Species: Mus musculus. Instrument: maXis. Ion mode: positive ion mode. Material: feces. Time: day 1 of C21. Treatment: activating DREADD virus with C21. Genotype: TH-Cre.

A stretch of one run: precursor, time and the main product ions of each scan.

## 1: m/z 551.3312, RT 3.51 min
m/z,intensidade
86.096,41
100.075,35
116.069,51
129.103,39
130.085,36
146.080,99
166.081,30
191.068,91
248.127,99
263.139,44
287.160,55
376.179,38
387.236,32
551.324,999

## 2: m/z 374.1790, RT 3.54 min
m/z,intensidade
84.080,46
130.066,48
131.001,46
146.062,47
169.074,76
170.059,999
171.060,71
188.066,53
207.069,109
225.078,190
247.929,55
252.071,47
353.120,45

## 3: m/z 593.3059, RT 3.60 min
m/z,intensidade
84.080,49
140.069,52
148.073,148
164.068,145
166.086,135
213.122,51
287.138,201
307.166,50
311.137,553
312.144,256
313.153,159
452.215,999
453.221,327
454.221,84

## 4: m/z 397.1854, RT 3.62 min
m/z,intensidade
148.074,70
176.106,122
192.137,158
216.137,144
234.148,999
235.151,152

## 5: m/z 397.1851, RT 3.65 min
m/z,intensidade
148.075,69
176.107,121
192.137,156
216.137,163
234.148,999
235.151,114

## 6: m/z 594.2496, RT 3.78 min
m/z,intensidade
126.021,120
208.065,301
227.141,252
253.156,96
317.225,163
335.237,665
336.238,381
353.243,138
452.216,111
460.252,781
461.259,155
478.263,999
479.267,456
480.261,84

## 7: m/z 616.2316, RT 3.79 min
m/z,intensidade
148.002,337
393.237,593
393.979,273
411.251,736
412.254,280
475.995,225
477.994,527
500.248,231
501.246,259
518.252,343
536.265,887
537.267,361
540.008,999
558.023,463

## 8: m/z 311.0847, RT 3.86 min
m/z,intensidade
92.048,186
108.043,373
127.049,40
141.052,45
154.060,94
155.068,71
156.010,424
156.076,999
157.078,69
173.058,74
218.021,100
245.103,108

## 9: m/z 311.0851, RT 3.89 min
m/z,intensidade
92.048,275
108.043,414
141.052,45
154.060,102
155.067,68
156.010,385
156.076,999
157.078,61
173.057,88
218.022,85
230.079,45
245.102,101

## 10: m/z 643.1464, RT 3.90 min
m/z,intensidade
333.062,999
334.066,154
335.059,51
542.252,304
543.255,99

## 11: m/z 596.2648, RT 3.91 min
m/z,intensidade
126.020,163
159.115,50
208.063,136
209.132,75
213.163,76
227.142,159
227.178,59
319.242,176
337.252,509
338.255,166
462.266,999
463.270,299
464.267,64
480.276,76

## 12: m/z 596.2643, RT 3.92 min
m/z,intensidade
126.020,126
208.063,144
209.132,56
213.163,82
227.143,133
227.178,87
319.242,182
320.247,59
337.252,540
338.255,161
462.266,999
463.270,337
464.269,80
480.275,65

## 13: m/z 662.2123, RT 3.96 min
m/z,intensidade
130.083,42
537.238,49
540.249,46
542.251,999
543.253,195
544.257,43
546.226,105
564.230,58
590.298,46
622.035,160

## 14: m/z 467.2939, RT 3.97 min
m/z,intensidade
84.080,130
110.071,75
156.075,121
194.118,785
195.118,158
196.133,226
225.159,88
239.134,254
305.185,78
350.206,999
351.210,277
368.220,183
421.279,132
464.187,84

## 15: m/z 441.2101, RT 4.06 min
m/z,intensidade
117.032,57
145.026,272
177.053,999
178.057,140
248.128,74
265.155,93
266.160,82
439.173,41

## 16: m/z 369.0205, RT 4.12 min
m/z,intensidade
84.077,328
205.014,758
223.031,629
241.031,538
256.024,325
297.041,450
309.041,615
327.051,999
332.055,325
333.068,332
341.073,384
351.058,748
352.053,486
367.209,388

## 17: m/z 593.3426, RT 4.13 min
m/z,intensidade
343.165,999
344.172,851
345.176,175
466.235,44
467.241,48
468.248,149
469.255,116
591.318,133

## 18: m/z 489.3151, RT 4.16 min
m/z,intensidade
86.096,271
116.069,238
117.072,49
120.079,378
121.081,60
121.100,69
131.085,50
160.117,46
229.156,105
233.164,999
234.166,232
235.164,47
261.159,365
262.162,70

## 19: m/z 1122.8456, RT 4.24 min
m/z,intensidade
86.095,158
142.065,118
159.090,999
160.093,173
201.122,94
203.080,397
204.086,63
258.157,77
281.127,71
350.145,70
387.198,96
406.209,75
451.190,84
781.218,95

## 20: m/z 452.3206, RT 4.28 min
m/z,intensidade
95.059,58
110.070,999
111.075,101
112.086,83
156.075,589
268.165,52
406.305,637
407.308,167
408.322,79
450.288,66

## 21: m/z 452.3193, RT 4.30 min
m/z,intensidade
83.059,56
93.045,67
95.062,78
110.070,999
112.085,90
139.052,60
145.103,61
156.075,593
157.077,64
173.134,40
222.155,49
406.303,382
407.306,130
408.324,143

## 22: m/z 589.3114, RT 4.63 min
m/z,intensidade
299.138,273
343.168,56
346.190,93
348.206,136
349.209,53
392.199,121
405.202,63
406.210,122
421.237,148
447.218,53
464.218,803
465.223,676
466.233,999
467.236,234

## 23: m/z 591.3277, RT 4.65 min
m/z,intensidade
299.138,300
300.142,56
333.181,51
346.191,81
348.207,116
406.211,140
407.216,60
421.237,93
464.218,399
465.224,301
466.232,999
467.238,263
589.300,85

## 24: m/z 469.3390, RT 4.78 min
m/z,intensidade
159.115,233
161.130,108
355.263,618
356.263,153
373.273,91
411.219,318
412.225,88
429.231,539
430.237,177
431.277,305
447.242,999
448.243,322
465.252,767
466.255,216

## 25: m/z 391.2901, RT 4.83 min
m/z,intensidade
121.100,170
131.085,148
133.100,256
135.116,216
147.116,289
159.115,664
161.131,297
173.130,239
177.127,130
199.147,240
213.164,184
337.252,214
355.262,999
356.266,249

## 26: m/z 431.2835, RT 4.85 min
m/z,intensidade
121.097,288
159.114,310
193.123,295
227.179,302
231.175,317
249.187,302
355.261,999
429.267,361

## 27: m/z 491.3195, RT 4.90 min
m/z,intensidade
84.079,235
128.069,317
128.106,289
130.085,425
183.184,359
192.138,232
210.149,278
255.168,953
256.171,253
327.197,532
405.240,270
465.250,386
473.301,999
474.300,438

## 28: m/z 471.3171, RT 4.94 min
m/z,intensidade
81.069,102
163.146,106
177.163,128
337.250,120
355.261,351
429.232,369
430.227,112
431.276,999
432.282,241
445.223,125
446.274,155
447.241,629
448.245,156
465.254,153

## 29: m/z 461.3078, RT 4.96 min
m/z,intensidade
84.079,164
128.069,89
130.086,189
133.064,83
208.095,106
255.169,123
274.143,705
275.145,145
291.169,140
292.154,100
337.176,999
338.180,202
393.235,241
405.238,102

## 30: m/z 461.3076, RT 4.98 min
m/z,intensidade
84.079,117
128.070,122
130.085,293
147.116,97
208.099,140
274.144,823
275.146,198
292.152,113
337.176,999
338.180,180
375.228,99
393.243,180
405.238,146
406.242,95

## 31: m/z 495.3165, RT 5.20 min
m/z,intensidade
95.083,144
411.229,122
429.245,192
430.262,145
447.242,601
448.243,200
451.245,193
453.259,489
463.238,126
465.256,999
466.261,269
483.266,373

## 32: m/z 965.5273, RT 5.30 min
m/z,intensidade
346.195,182
507.135,999
508.135,264

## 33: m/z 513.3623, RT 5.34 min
m/z,intensidade
161.131,36
279.048,45
279.168,52
449.247,36
467.269,61
481.082,62
511.300,108
511.348,46
513.356,999

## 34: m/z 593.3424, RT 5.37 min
m/z,intensidade
124.073,55
180.100,999
181.105,108
303.171,584
304.172,95
305.182,44
343.165,79
344.171,65
345.180,42
468.245,79
470.258,72

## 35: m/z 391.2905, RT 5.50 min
m/z,intensidade
105.069,198
133.099,262
135.117,163
145.101,182
147.115,185
159.116,756
161.131,261
173.132,179
199.146,182
213.163,174
337.251,224
355.261,999
356.268,248
373.272,317

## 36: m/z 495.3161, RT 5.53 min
m/z,intensidade
85.026,419
123.042,999
333.239,796
435.271,258

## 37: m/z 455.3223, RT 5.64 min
m/z,intensidade
107.083,88
147.114,119
159.114,134
161.131,117
163.147,75
175.148,116
185.131,76
187.146,78
289.182,80
413.264,999
414.269,264
415.280,76
417.234,89
437.299,92

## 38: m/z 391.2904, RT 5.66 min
m/z,intensidade
133.100,115
145.100,639
147.115,148
149.132,270
159.116,178
161.131,126
199.146,230
201.162,185
213.162,181
215.178,240
309.257,999
310.260,190
337.251,232
355.262,459

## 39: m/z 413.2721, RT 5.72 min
m/z,intensidade
159.118,41
284.878,40
316.862,48
411.250,999

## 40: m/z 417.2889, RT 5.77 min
m/z,intensidade
91.053,42
107.085,103
119.084,999
120.088,84
135.079,128

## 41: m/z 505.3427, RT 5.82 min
m/z,intensidade
105.070,230
119.084,202
149.132,349
161.094,233
161.130,227
163.149,224
173.130,241
175.151,210
177.163,391
189.161,287
199.149,209
203.178,999
411.328,232
439.317,524

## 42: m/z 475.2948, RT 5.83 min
m/z,intensidade
135.120,97
136.922,82
189.161,138
319.130,109
417.282,999
418.285,276

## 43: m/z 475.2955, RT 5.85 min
m/z,intensidade
205.161,54
247.166,57
417.279,999
418.285,233

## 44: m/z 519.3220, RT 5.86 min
m/z,intensidade
461.306,999
462.311,163

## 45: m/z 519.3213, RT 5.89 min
m/z,intensidade
413.239,25
431.247,83
449.256,70
461.311,143
467.268,85
468.270,30
517.351,25
519.315,999

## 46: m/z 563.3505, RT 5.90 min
m/z,intensidade
503.272,233
505.334,999
506.324,241
507.314,233
523.292,284

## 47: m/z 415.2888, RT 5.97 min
m/z,intensidade
109.101,181
119.085,170
135.116,293
147.114,152
149.132,216
161.131,227
173.132,158
195.138,173
201.164,202
357.279,999
358.281,466
395.226,399
396.228,167
413.238,660

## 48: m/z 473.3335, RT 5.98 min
m/z,intensidade
177.162,243
189.161,72
395.228,156
413.234,457
415.281,474
416.288,74
431.247,999
432.255,84
433.293,83
437.263,208
438.271,95
449.257,682
450.257,127
467.270,208

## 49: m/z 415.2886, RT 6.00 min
m/z,intensidade
133.102,43
147.116,53
195.134,55
337.252,42
355.265,71
357.279,131
358.279,66
413.265,999

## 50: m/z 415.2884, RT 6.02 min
m/z,intensidade
119.084,97
133.102,51
135.117,45
145.104,51
159.118,51
161.131,44
199.145,42
201.163,49
203.176,49
247.171,68
261.181,55
355.265,71
357.277,78
413.265,999

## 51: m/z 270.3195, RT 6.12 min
m/z,intensidade
102.127,80
184.204,92
186.221,999
187.224,137

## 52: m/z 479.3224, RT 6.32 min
m/z,intensidade
104.106,899
188.918,988
354.889,888
405.164,999

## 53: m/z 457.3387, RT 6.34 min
m/z,intensidade
109.101,240
119.085,278
121.100,249
135.116,239
145.100,293
147.116,286
149.095,999
159.114,350
161.130,363
175.147,342
185.132,354
187.147,435
189.163,319
227.179,223

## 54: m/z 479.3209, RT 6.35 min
m/z,intensidade
479.314,999

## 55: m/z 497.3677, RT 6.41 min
m/z,intensidade
109.101,120
149.130,240
161.130,141
184.075,266
189.162,202
191.177,156
201.163,167
207.177,122
215.176,129
245.188,147
381.158,120
440.361,120
457.359,198
495.308,999

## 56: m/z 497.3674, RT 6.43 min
m/z,intensidade
109.101,365
124.039,230
134.925,210
177.162,287
421.342,318
439.359,222
495.308,999

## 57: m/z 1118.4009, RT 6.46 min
m/z,intensidade
497.359,302
498.364,188
644.011,999
645.014,127

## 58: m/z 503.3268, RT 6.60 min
m/z,intensidade
445.313,999
446.321,390
447.319,79
465.344,84
501.294,586

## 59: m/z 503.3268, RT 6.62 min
m/z,intensidade
445.313,999
446.319,229
501.295,895

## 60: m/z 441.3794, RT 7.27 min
m/z,intensidade
95.085,773
107.084,576
121.100,834
133.100,676
135.116,808
147.116,615
149.131,640
161.131,920
163.147,999
175.147,814
203.178,944
215.178,743
229.194,826
423.362,695

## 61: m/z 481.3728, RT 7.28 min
m/z,intensidade
149.131,528
161.130,358
163.148,655
177.162,423
201.164,458
203.179,999
207.174,306
215.179,318
219.174,398
221.188,322
229.195,386
247.202,325
423.361,778
441.374,485

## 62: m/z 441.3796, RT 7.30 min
m/z,intensidade
95.085,772
109.100,589
119.084,518
121.100,621
133.100,541
135.115,657
149.131,554
161.132,814
163.147,999
175.147,700
189.163,615
203.178,802
215.179,545
229.195,735

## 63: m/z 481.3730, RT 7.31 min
m/z,intensidade
109.099,598
121.101,478
135.114,455
161.132,627
163.147,702
175.146,466
189.161,440
203.179,785
215.178,622
217.194,555
229.193,882
247.208,429
423.361,541
441.371,999

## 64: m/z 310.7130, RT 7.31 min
m/z,intensidade
93.071,104
97.989,224
109.098,114
119.084,120
121.101,135
123.115,124
135.116,154
147.113,130
159.117,120
213.161,105
222.152,112
231.157,615
240.161,999
249.169,291

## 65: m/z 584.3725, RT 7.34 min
m/z,intensidade
343.224,60
543.345,155
544.332,67
558.018,91
561.347,999
562.347,597
563.358,105
565.336,51
579.358,318
580.362,145

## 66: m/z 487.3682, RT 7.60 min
m/z,intensidade
263.045,248
264.055,217
319.110,737
375.169,999
376.175,314
485.342,284

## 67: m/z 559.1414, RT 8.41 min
m/z,intensidade
331.218,999

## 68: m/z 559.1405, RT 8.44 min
m/z,intensidade
559.130,999
559.409,25

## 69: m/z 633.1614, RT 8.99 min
m/z,intensidade
184.889,788
286.009,494
355.078,999
357.069,849
630.406,488

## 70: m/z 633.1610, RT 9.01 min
m/z,intensidade
223.065,582
357.059,640
358.068,999

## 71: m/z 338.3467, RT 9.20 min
m/z,intensidade
81.069,501
83.085,999
93.069,590
95.084,777
97.100,918
100.075,572
107.084,585
109.100,579
111.079,558
121.100,742
135.116,962
149.131,634
303.304,509
338.342,771

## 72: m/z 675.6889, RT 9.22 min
m/z,intensidade
83.081,53
97.101,66
100.077,57
123.117,45
135.115,67
149.132,82
170.154,55
184.886,55
303.302,215
304.306,58
321.316,314
322.317,49
338.341,999
339.344,251

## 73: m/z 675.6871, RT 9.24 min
m/z,intensidade
97.101,66
109.100,86
114.090,62
125.094,59
149.133,47
170.150,76
191.177,69
212.198,48
242.844,52
303.302,204
321.312,215
322.320,101
338.341,999
339.346,216

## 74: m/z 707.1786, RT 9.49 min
m/z,intensidade
184.888,10
224.065,10
242.844,10
281.055,10
284.817,10
355.077,12
357.069,12
431.079,10
707.169,999

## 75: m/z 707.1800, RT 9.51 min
m/z,intensidade
184.886,336
266.998,476
300.075,357
301.064,348
346.787,348
356.072,655
357.064,999
358.073,340
360.021,412
369.783,327
446.726,348

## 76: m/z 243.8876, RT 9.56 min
m/z,intensidade
83.060,80
107.060,99
115.963,55
117.959,58
124.086,999
148.087,125
184.886,57
192.870,189
193.873,93
210.884,76
228.893,140

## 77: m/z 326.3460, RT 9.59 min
m/z,intensidade
115.964,60
116.971,66
117.958,84
215.887,93
220.869,82
222.866,55
228.893,79
233.901,168
235.896,53
238.878,50
243.881,92
245.879,62
261.892,112
326.342,999

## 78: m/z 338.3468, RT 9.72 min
m/z,intensidade
69.068,415
81.069,493
83.084,598
93.068,410
95.085,709
97.064,519
97.100,999
100.075,530
107.084,461
111.079,457
114.090,488
121.100,474
135.115,812
149.131,637

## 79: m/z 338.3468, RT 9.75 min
m/z,intensidade
69.068,482
83.084,833
95.084,579
97.063,688
97.100,828
100.074,828
107.084,453
114.090,516
121.099,999
125.095,663
128.105,464
135.115,728
149.131,653
303.304,591

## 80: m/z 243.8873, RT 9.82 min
m/z,intensidade
107.060,81
115.962,117
116.970,54
124.086,999
126.968,67
135.971,62
148.085,278
165.115,86
185.083,91
192.869,74
210.883,115
220.867,53
228.890,55

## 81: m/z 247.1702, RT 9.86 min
m/z,intensidade
107.060,76
124.086,999
125.089,104
148.086,258

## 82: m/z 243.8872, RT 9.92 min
m/z,intensidade
115.961,80
124.086,999
133.972,114
135.967,59
148.085,176
192.869,61
202.864,55
210.883,63
228.892,54

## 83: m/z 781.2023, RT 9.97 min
m/z,intensidade
149.043,408
300.057,302
301.057,331
343.017,317
355.070,999
356.069,554
357.066,874
358.066,345
359.030,564
361.025,374
371.101,302
372.100,421
373.096,705
447.117,300

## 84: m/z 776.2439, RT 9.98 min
m/z,intensidade
223.064,321
266.995,141
281.051,157
285.010,250
297.079,128
298.083,120
299.063,423
341.019,180
355.070,999
356.070,354
359.029,321
360.034,155
371.102,324
429.090,225

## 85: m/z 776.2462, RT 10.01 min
m/z,intensidade
73.046,154
223.061,170
281.052,321
285.011,141
298.081,117
299.069,116
355.069,999
356.069,497
357.066,164
359.027,484
360.026,186
371.104,203
372.097,116
429.086,306

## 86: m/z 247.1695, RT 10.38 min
m/z,intensidade
116.951,57
117.959,128
124.086,999
125.087,66
135.968,79
148.085,138
165.112,56
204.868,47
212.882,106
230.891,46

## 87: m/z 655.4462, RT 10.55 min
m/z,intensidade
445.273,338
446.277,83
460.295,999
461.299,298
462.304,47

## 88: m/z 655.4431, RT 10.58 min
m/z,intensidade
115.966,144
123.040,99
177.086,122
190.903,124
209.078,149
237.111,103
445.275,351
446.274,161
460.291,999
461.295,501
462.294,147
653.312,98

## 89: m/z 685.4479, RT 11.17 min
m/z,intensidade
90.975,458
117.960,491
137.056,464
181.076,464
184.891,557
209.080,508
216.922,718
226.949,867
263.122,453
329.164,475
683.349,519
683.625,999

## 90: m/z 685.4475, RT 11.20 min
m/z,intensidade
685.435,999

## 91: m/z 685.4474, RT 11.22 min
m/z,intensidade
685.436,999
